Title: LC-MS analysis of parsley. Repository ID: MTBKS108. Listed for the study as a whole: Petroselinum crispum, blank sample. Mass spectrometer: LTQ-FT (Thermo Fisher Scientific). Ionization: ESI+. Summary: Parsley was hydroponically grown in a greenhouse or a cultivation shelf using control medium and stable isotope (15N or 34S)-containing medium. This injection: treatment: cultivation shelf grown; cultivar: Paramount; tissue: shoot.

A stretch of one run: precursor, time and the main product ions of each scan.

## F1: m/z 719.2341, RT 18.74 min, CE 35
	300.9884/27
	349.0223/53
	360.9777/20
	379.2167/16
	479.0380/36
	540.9796/21
	553.0677/25
	585.4541/41
	587.1826/17
	591.9876/11
	620.9018/100
	652.2081/63
	701.2662/10

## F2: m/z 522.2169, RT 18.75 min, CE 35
	164.9818/15
	182.0749/100
	314.0717/3

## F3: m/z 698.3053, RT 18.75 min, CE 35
	270.9055/16
	295.1770/13
	391.8338/44
	507.8820/17
	521.7792/8
	526.7736/100
	527.6774/73
	567.9544/13
	609.5793/22
	653.0868/24
	662.9371/52
	679.5103/50

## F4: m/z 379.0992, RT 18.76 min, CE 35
	129.0631/15
	130.1474/20
	180.9244/21
	196.9622/19
	247.1406/27
	253.0855/22
	275.9709/26
	277.0480/78
	288.2328/100
	289.2063/30
	290.8920/21
	319.1356/14
	322.9669/21
	333.0719/31
	334.1029/27
	347.9069/15
	360.4295/41
	361.1143/93

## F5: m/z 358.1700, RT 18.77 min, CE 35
	115.0101/6
	149.9791/3
	162.9016/2
	178.9846/3
	208.2589/2
	208.9583/10
	226.0253/2
	240.8968/2
	258.1954/7
	258.8002/23
	294.9202/100
	339.9117/11
	340.8088/41

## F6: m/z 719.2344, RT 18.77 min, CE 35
	376.9281/35
	379.3436/8
	395.0544/100
	423.0227/26
	477.0634/34
	527.2280/8
	549.2122/46
	556.1301/10
	557.2283/10
	585.1378/8
	621.1628/38
	674.7278/20

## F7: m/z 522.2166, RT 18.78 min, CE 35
	165.0429/15
	182.0789/100
	314.0731/2

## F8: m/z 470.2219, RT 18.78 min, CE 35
	276.1688/4
	323.0384/2
	336.0251/6
	360.2571/5
	378.1741/14
	382.9196/2
	423.2418/6
	424.2191/100

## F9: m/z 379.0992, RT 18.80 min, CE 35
	181.0797/88
	245.1312/24
	253.2867/13
	274.2973/47
	276.1123/28
	277.1038/24
	288.2342/21
	289.0700/26
	291.3645/14
	303.1068/16
	313.0702/66
	314.2393/13
	318.9781/26
	322.7987/17
	332.9120/28
	343.1666/20
	355.0710/63
	360.7143/100

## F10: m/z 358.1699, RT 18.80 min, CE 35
	114.9644/8
	150.0354/3
	162.9903/3
	208.7621/14
	226.0843/2
	240.9067/3
	257.9094/7
	258.8498/38
	294.3472/26
	294.9540/100

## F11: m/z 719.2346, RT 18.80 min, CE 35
	332.9086/49
	361.2234/39
	515.6193/25
	533.0664/23
	552.1050/27
	557.0976/14
	585.4711/100
	589.0840/39
	621.2623/28
	634.8029/28
	659.0348/34
	672.7473/51
	696.5504/62
	700.9534/80

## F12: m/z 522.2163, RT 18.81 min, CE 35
	165.0383/18
	181.9887/100
	314.1150/3
	417.4752/2

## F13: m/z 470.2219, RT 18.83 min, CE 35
	262.1226/3
	276.0760/9
	333.3530/2
	335.3899/2
	336.0848/9
	336.7823/2
	360.0580/3
	378.1643/15
	382.1716/3
	388.4510/2
	424.1320/100
	452.1859/5

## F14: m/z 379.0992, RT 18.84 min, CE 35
	130.0773/14
	181.0370/30
	202.8843/14
	217.0109/13
	247.0092/100
	277.1798/63
	289.1003/20
	290.3645/20
	291.0447/29
	297.0244/19
	301.2396/17
	315.1340/15
	317.8738/19
	318.9957/42
	333.3209/56
	334.9818/29
	349.1313/26
	361.3093/60

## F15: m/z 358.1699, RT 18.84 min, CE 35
	114.9692/6
	150.0838/3
	162.9385/2
	178.7892/4
	208.7994/13
	226.1860/2
	258.0587/7
	258.7959/28
	293.6777/5
	294.8625/100
	339.8620/14
	340.7636/48

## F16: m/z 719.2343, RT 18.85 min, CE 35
	359.1895/25
	363.3143/33
	395.2189/100
	465.2834/29
	475.2466/69
	492.9556/47
	569.3680/55
	585.2231/81
	629.2984/28
	698.2646/93
	700.9997/29

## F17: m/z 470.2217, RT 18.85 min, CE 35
	262.1119/4
	275.8370/5
	322.0179/7
	336.0759/7
	360.0335/3
	378.1551/24
	388.0467/2
	424.0073/100

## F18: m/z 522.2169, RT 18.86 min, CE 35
	165.0178/20
	182.0075/100
	314.1005/2

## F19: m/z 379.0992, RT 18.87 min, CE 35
	130.0795/14
	180.8827/50
	230.9768/24
	246.9293/65
	263.1590/16
	271.1489/13
	272.2877/14
	276.1927/29
	288.1394/19
	289.0673/25
	297.3237/23
	305.2471/30
	334.3414/78
	335.2492/39
	337.2754/43
	343.1071/36
	361.2148/100
	369.2811/24

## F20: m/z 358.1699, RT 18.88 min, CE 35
	114.8997/8
	150.0308/2
	162.9434/3
	178.9937/4
	208.9663/10
	226.0539/2
	240.9753/3
	257.9093/5
	258.8386/39
	294.3229/28
	295.0677/100
	339.1971/4
	340.0469/9
	340.7727/61

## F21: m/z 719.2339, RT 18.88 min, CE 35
	269.0656/23
	319.8989/85
	361.1061/29
	395.1507/95
	396.1730/17
	495.0857/36
	499.8990/19
	539.0389/41
	549.3260/67
	553.3670/20
	584.1245/13
	585.2398/55
	615.0732/47
	700.8901/100
	716.5864/14

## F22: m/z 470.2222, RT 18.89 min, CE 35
	276.0073/8
	322.0256/2
	337.0408/2
	360.1586/4
	377.9284/16
	387.8337/4
	424.0538/100
	443.3051/2
	451.4704/4

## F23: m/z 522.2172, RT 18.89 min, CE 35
	164.9717/18
	182.0114/100
	314.2142/6

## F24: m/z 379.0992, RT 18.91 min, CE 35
	145.1509/19
	181.0413/100
	182.0171/37
	247.0158/33
	274.1999/28
	276.9793/34
	289.0027/43
	290.0995/59
	319.0002/20
	320.8046/20
	331.9510/14
	333.0237/40
	334.1775/29
	335.2211/22
	342.2040/15
	343.2717/23
	350.8090/42
	361.1659/68

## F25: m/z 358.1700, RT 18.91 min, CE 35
	115.0078/6
	149.9797/3
	162.9048/2
	178.7794/3
	208.9496/9
	226.0223/2
	240.8363/2
	257.9350/4
	258.7983/33
	293.7419/6
	294.8775/100
	339.7503/10
	340.6586/53

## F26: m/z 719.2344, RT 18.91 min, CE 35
	318.0088/14
	360.7902/43
	362.8915/34
	396.0449/21
	404.8307/27
	423.0949/30
	509.7624/31
	527.0595/16
	548.7520/100
	553.2175/32
	568.4099/32
	585.2024/21
	587.3218/7
	603.2672/12
	608.1181/25
	621.3555/36
	653.2221/47
	701.3446/52

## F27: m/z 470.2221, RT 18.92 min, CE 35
	276.0442/9
	322.1050/4
	336.0620/4
	378.1142/25
	382.1261/2
	388.2248/4
	424.0320/100

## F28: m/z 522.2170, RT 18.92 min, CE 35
	165.0554/20
	182.0443/100
	314.2188/4

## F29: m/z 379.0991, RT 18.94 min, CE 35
	181.0301/21
	182.0103/13
	247.2246/38
	263.2889/16
	287.1175/9
	289.0511/49
	291.0630/13
	312.1205/9
	313.1089/8
	317.1451/10
	322.3611/11
	323.3094/9
	332.1190/29
	333.1521/48
	335.3730/12
	343.2620/43
	350.1342/15
	361.0548/100

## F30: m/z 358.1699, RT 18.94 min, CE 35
	114.9898/8
	149.9753/3
	162.9585/2
	178.9237/4
	208.7921/13
	226.0916/2
	241.0101/3
	257.8426/3
	258.8052/36
	276.8643/3
	294.2296/20
	294.9473/100
	339.2276/4
	340.0511/12
	340.7254/54

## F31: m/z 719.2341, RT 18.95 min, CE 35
	377.3297/90
	464.0249/28
	465.2702/40
	478.6872/47
	497.2949/24
	507.1611/42
	553.0801/33
	583.3934/96
	585.2340/58
	653.1862/73
	700.9396/100
	702.2519/19

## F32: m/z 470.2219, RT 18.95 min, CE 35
	276.0162/6
	321.9176/2
	360.0766/3
	369.4416/3
	378.1111/15
	424.0307/100

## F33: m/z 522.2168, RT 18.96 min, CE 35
	165.0347/18
	182.0779/100
	314.0251/2

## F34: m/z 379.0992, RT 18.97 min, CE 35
	164.0231/16
	180.9456/25
	230.8929/22
	247.1649/20
	264.1117/17
	276.0576/20
	276.9012/22
	281.0312/31
	288.0693/37
	289.0386/72
	298.2160/32
	305.9577/20
	313.0490/20
	317.2409/47
	319.1261/29
	333.1321/53
	360.3061/25
	361.2438/100

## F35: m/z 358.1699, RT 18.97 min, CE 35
	114.9625/7
	132.9623/2
	150.1002/3
	208.8141/14
	226.1116/3
	241.0073/2
	257.8672/6
	258.8386/38
	294.3157/23
	295.0656/100
	339.7073/9
	340.6862/62

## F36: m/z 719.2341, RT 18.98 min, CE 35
	436.9828/28
	439.2876/66
	447.3091/62
	475.1022/24
	549.2054/71
	557.1116/100
	563.1913/26
	587.4151/30
	621.2424/61
	652.9239/29
	674.6064/54

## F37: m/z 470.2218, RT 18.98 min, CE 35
	276.0810/12
	322.0936/4
	334.0917/2
	336.0637/4
	360.2177/3
	378.1144/16
	424.1342/100

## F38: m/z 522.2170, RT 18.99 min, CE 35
	164.9854/14
	181.9957/100

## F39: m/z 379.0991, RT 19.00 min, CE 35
	181.0603/52
	243.1902/17
	246.8716/34
	248.9925/12
	255.0205/12
	274.2562/36
	277.2028/19
	279.1474/16
	288.9846/59
	301.2339/13
	303.2428/12
	307.1891/16
	312.8236/21
	318.7936/17
	321.2809/28
	332.9234/100
	335.9585/45
	361.0547/86

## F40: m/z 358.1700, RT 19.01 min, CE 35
	114.9429/6
	150.0262/3
	162.8635/2
	208.8629/11
	226.0621/2
	240.9989/2
	258.7497/33
	294.1326/13
	294.9651/100
	339.8303/10
	340.7108/50

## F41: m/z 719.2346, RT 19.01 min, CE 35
	343.2917/58
	363.0453/41
	375.0087/11
	380.9323/12
	395.1238/15
	403.4403/21
	442.9261/38
	537.3273/8
	538.9489/35
	585.0886/52
	586.5306/29
	615.2592/100
	671.3979/27
	674.9111/29

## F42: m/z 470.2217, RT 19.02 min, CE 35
	276.1501/6
	322.0536/7
	335.9139/3
	360.0158/3
	378.1193/13
	388.3903/2
	405.8911/3
	424.0705/100
	425.2240/3
	451.4850/3

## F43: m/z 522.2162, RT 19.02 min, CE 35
	165.0779/16
	182.1163/100
	313.9830/4

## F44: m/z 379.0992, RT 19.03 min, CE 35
	181.1151/25
	242.9669/28
	247.2335/19
	248.7846/16
	274.1948/15
	275.1783/12
	276.9672/11
	287.9169/31
	289.1110/41
	296.9315/24
	311.1493/10
	313.2220/13
	319.0483/20
	332.9936/26
	334.2276/32
	337.0660/13
	360.1592/10
	360.9753/100

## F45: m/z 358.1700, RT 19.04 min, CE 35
	114.9316/6
	149.9500/3
	208.7875/12
	226.0684/4
	240.9746/2
	258.8635/33
	294.1833/12
	295.0135/100

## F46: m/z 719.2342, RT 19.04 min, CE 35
	232.2061/16
	379.2324/57
	394.9168/24
	524.9440/29
	545.2885/24
	585.0217/100
	683.3007/27
	701.6119/16

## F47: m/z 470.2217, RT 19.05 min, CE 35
	276.0685/6
	322.0449/3
	335.8576/3
	359.9912/3
	378.1190/16
	423.0980/3
	424.1459/100
	451.3400/3

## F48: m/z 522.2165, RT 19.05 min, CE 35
	165.0574/13
	182.0043/100

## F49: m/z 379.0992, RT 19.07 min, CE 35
	181.0014/81
	231.0502/36
	247.0688/48
	248.7251/26
	260.9796/23
	288.9833/63
	298.1948/23
	303.1152/31
	307.1595/45
	317.1924/25
	319.0363/27
	323.0613/45
	332.7950/100
	335.1010/32
	337.1917/36
	351.2639/38
	359.9386/26
	361.0083/73

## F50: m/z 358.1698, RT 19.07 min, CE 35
	115.0147/6
	150.0672/3
	162.9731/3
	208.7675/13
	226.0915/3
	258.2528/12
	258.9038/21
	294.8404/100
	339.8084/9
	340.6834/50

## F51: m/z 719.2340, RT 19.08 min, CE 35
	395.1221/37
	455.3640/28
	477.0655/13
	498.9680/41
	526.6954/58
	547.8877/31
	549.0536/100
	584.6458/10
	585.2515/78
	590.4937/28
	615.0436/18
	623.2215/75
	638.2453/38
	701.2627/32
	705.5703/49

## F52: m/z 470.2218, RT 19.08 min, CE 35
	276.1046/6
	321.2178/2
	322.0325/3
	323.1219/2
	336.1537/2
	360.0963/3
	378.0696/8
	424.1509/100
	451.3103/4

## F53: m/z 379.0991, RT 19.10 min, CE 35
	181.0164/37
	182.0579/31
	216.2644/17
	243.1543/31
	245.0933/22
	247.1860/34
	262.9031/20
	265.8003/21
	274.8837/100
	277.1072/22
	289.0014/22
	291.0745/27
	317.2184/20
	322.9641/48
	333.0487/49
	348.8920/34
	360.1416/26
	360.8850/74

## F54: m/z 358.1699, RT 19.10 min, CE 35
	115.0380/7
	133.0145/2
	150.0855/3
	178.8231/3
	208.9158/14
	226.0541/3
	241.0641/3
	258.0775/10
	258.8569/32
	294.3081/29
	294.9612/100
	339.6942/7

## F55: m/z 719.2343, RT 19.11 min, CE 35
	379.2092/33
	527.2292/18
	548.7902/100
	553.0347/5
	557.2817/16
	585.3218/13
	701.7062/4

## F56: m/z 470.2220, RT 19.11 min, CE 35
	276.0779/9
	322.1370/4
	335.8969/6
	360.1736/3
	377.9943/12
	423.3626/5
	424.1628/100
	451.6967/2

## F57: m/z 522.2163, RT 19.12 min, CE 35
	165.0423/13
	182.0821/100
	418.0711/3

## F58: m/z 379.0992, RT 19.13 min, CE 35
	180.9793/51
	246.9886/30
	260.9739/25
	262.7224/68
	272.9470/26
	275.9967/41
	288.0256/24
	290.8025/30
	298.0289/21
	301.0547/29
	313.0987/22
	318.2748/30
	332.0823/21
	333.2940/33
	334.1800/36
	335.1559/68
	360.1728/57
	361.1141/100

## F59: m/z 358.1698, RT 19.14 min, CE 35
	114.9677/7
	150.0972/2
	208.8549/11
	226.0851/2
	257.7529/4
	258.8182/33
	294.8075/100

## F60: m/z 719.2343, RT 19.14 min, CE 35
	365.1050/23
	379.3100/23
	450.9984/51
	539.4077/13
	545.3719/27
	572.9656/18
	585.3578/53
	672.7141/63
	673.4971/100
	708.3603/94
